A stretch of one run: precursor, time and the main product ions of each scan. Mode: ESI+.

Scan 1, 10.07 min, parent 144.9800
121.966 100
144.982 27
131.960 16
122.961 4

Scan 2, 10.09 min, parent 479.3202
479.327 100
98.985 46
116.994 13
311.139 9
315.237 7
361.345 7
421.178 7
476.485 7
145.048 7
367.778 7
436.952 7
438.417 6
140.904 6
437.368 6
175.123 6
284.815 6
476.187 5
435.252 5

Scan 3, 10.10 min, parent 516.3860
479.325 100
513.327 93
84.044 80
492.116 76
514.421 67
102.036 65
217.178 61
252.026 61
75.029 57
514.403 57
98.984 56
495.849 54
87.045 50
206.010 50
237.149 48
414.792 46
419.488 46
279.084 44

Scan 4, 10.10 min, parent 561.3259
561.326 100
559.382 70
559.508 23
282.280 10
515.314 10
558.491 6
471.981 6
496.308 5
511.545 5
542.988 5
559.464 5
381.349 4
306.270 4
441.768 4
281.293 4
421.264 4
480.319 4
559.563 4

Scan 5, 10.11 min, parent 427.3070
427.302 100
425.384 6
380.323 5
317.245 4
424.757 4
336.328 4
215.138 4
410.295 4
425.188 4
90.977 4
359.009 4
409.337 3
165.088 3
207.213 3
178.071 3
159.072 3
334.203 3
408.234 3

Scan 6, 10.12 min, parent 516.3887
516.384 100
84.042 31
97.064 21
130.084 18
181.102 17
514.458 17
120.091 16
513.506 16
80.943 15
189.164 14
193.201 14
357.779 14
461.400 14
514.404 14
436.384 14
443.257 14
512.718 14
147.117 13

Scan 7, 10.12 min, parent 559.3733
559.380 100
556.480 23
87.042 13
557.469 10
515.324 9
556.377 8
124.089 7
488.326 6
146.089 5
224.956 5
501.276 5
125.056 5
236.209 5
557.331 5
186.201 4
124.038 4
235.159 4
255.157 4

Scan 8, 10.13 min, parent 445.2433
445.242 100
443.331 19
443.292 18
400.242 6
332.717 5
118.098 5
121.059 5
399.242 5
378.941 4
428.345 4
277.176 4
307.291 4
205.124 4
341.204 3
279.165 3
397.379 3
167.093 3
357.190 3

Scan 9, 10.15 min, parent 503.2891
457.277 100
501.392 89
399.235 68
307.251 61
98.987 46
500.351 44
500.446 41
134.096 39
411.275 39
485.772 39
373.178 36
89.059 34
132.100 32
209.007 32
227.084 31
175.075 29
438.154 29
207.208 26

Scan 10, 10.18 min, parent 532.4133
532.418 100
147.117 10
369.350 8
135.115 8
530.349 8
489.818 7
361.396 7
137.134 6
201.167 6
333.264 6
529.376 6
135.085 5
91.054 5
530.312 5
151.153 5
163.149 5
161.131 5
164.068 4

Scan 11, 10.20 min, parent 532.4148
532.415 100
101.071 12
203.173 12
215.180 12
161.134 10
369.344 9
191.180 9
530.454 8
529.408 8
530.346 8
163.149 7
177.157 6
279.311 6
370.361 6
225.136 6
256.132 5
282.277 5
173.133 5

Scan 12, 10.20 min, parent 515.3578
515.353 100
513.384 10
512.509 7
469.321 6
427.270 5
283.254 5
512.413 5
494.821 4
513.349 4
100.112 4
294.165 4
230.221 4
512.469 4
256.246 3
473.407 3
510.355 3
512.141 3
495.399 3

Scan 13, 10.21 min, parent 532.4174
532.411 100
529.513 12
530.274 9
252.234 8
91.056 8
221.232 8
121.099 7
132.102 7
133.101 7
235.198 7
194.105 7
149.129 6
485.309 6
241.192 6
307.110 6
369.330 6
88.040 6
254.154 6

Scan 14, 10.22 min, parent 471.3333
471.329 100
469.432 14
468.414 8
121.106 7
406.312 7
109.101 7
469.297 7
203.137 6
112.122 6
352.814 5
195.060 5
272.155 5
408.307 5
176.106 5
251.750 5
430.979 5
469.467 4

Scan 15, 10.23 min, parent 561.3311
561.323 100
559.382 62
559.514 14
282.280 8
559.312 7
515.319 7
558.447 5
310.320 5
559.471 5
549.811 4
330.837 4
149.094 4
180.113 4
559.158 4
117.088 4
210.134 3
516.318 3
524.443 3

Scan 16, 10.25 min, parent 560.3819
515.323 100
558.444 60
457.272 49
168.074 44
215.148 38
557.368 38
91.057 33
362.353 33
513.362 33
133.103 32
160.975 32
181.160 32
124.085 29
204.126 29
301.164 29
541.525 29
558.561 28
338.163 27

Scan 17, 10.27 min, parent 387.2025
387.202 100
385.256 25
385.291 13
341.199 13
342.206 8
385.225 7
89.059 6
247.250 6
381.919 5
111.080 5
351.198 5
265.170 5
101.054 4
385.353 4
384.662 4
219.171 3
385.673 3

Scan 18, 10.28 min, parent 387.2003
387.197 100
385.261 17
385.300 10
341.192 6
324.756 6
121.097 4
285.154 3
287.142 3
369.215 3
385.350 3
341.975 3
383.064 2

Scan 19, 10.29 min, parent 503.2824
503.282 100
457.278 13
399.252 7
500.442 7
501.322 7
501.385 7
387.269 5
88.037 5
231.061 5
233.133 5
371.159 5
486.403 4
139.113 3
419.960 3
501.460 3
495.840 3
476.295 3

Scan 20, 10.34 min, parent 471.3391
168.101 100
334.202 92
311.289 73
469.380 70
426.406 65
216.927 59
242.024 59
125.129 57
331.947 57
263.126 54
468.256 51
427.262 49

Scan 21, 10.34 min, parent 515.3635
515.359 100
84.044 13
311.129 8
248.206 7
487.369 7
130.082 7
512.466 7
284.265 6
317.099 6
511.181 6
98.982 6
130.069 5
512.398 5
239.204 5
512.506 5
327.211 4
513.475 4
324.082 4

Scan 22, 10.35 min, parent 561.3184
561.323 100
559.380 81
559.522 21
515.322 8
263.241 5
210.115 4
457.282 4
265.262 4
327.299 4
245.220 4
518.988 4
559.011 4
282.287 4
470.327 4
542.419 4
559.308 3
559.251 3

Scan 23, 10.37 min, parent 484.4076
484.415 100
208.136 29
162.126 16
482.266 15
81.070 14
481.348 12
227.200 11
412.367 11
160.120 10
415.249 10
196.104 9
444.990 9
299.194 9
469.415 8
408.198 8
438.406 8
194.118 7
413.989 7

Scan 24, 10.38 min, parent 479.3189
479.324 100
98.984 38
87.043 13
435.367 11
100.994 10
477.279 10
437.346 9
124.937 7
432.957 7
271.210 6
477.203 6
267.187 6
311.131 6
284.990 6
421.195 6
454.968 6
467.369 5
255.235 5

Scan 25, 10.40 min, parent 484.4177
484.417 100
222.150 13
121.106 9
98.063 8
313.901 8
387.386 8
148.136 7
196.129 7
85.098 6
227.199 6
194.021 6
439.421 6
465.379 6
482.325 6
437.332 5
482.359 5
197.134 5
481.207 5

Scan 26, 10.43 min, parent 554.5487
554.555 100
298.313 85
536.543 64
256.265 38
537.546 37
280.299 21
284.291 21
299.314 17
519.542 15
266.277 11
348.280 10
470.854 9
107.083 9
513.272 9
138.060 8
447.319 8
255.233 8
281.308 8

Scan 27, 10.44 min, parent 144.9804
121.965 100
131.962 16
144.979 15

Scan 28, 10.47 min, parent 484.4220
484.418 100
208.131 25
159.099 11
196.148 10
107.082 9
416.247 9
206.120 8
482.329 6
482.387 6
222.145 6
258.273 6
205.122 5
445.665 5
464.400 5
482.424 5
481.311 5
209.139 5

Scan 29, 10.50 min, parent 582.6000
537.539 100
538.548 45
282.279 43
266.271 21
200.122 21
515.348 11
245.149 10
299.302 10
284.285 9
232.104 9
300.224 9
539.533 9
239.148 8
287.189 8
233.173 7
313.277 7
99.078 7
168.972 7

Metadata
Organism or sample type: Homo sapiens
Mass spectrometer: maXis impact HD
Material: stool (fecal swab)
Method: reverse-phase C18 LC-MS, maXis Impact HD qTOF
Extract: 90% ethanol-water
Study: American Gut Phase 1 - Metabolomics
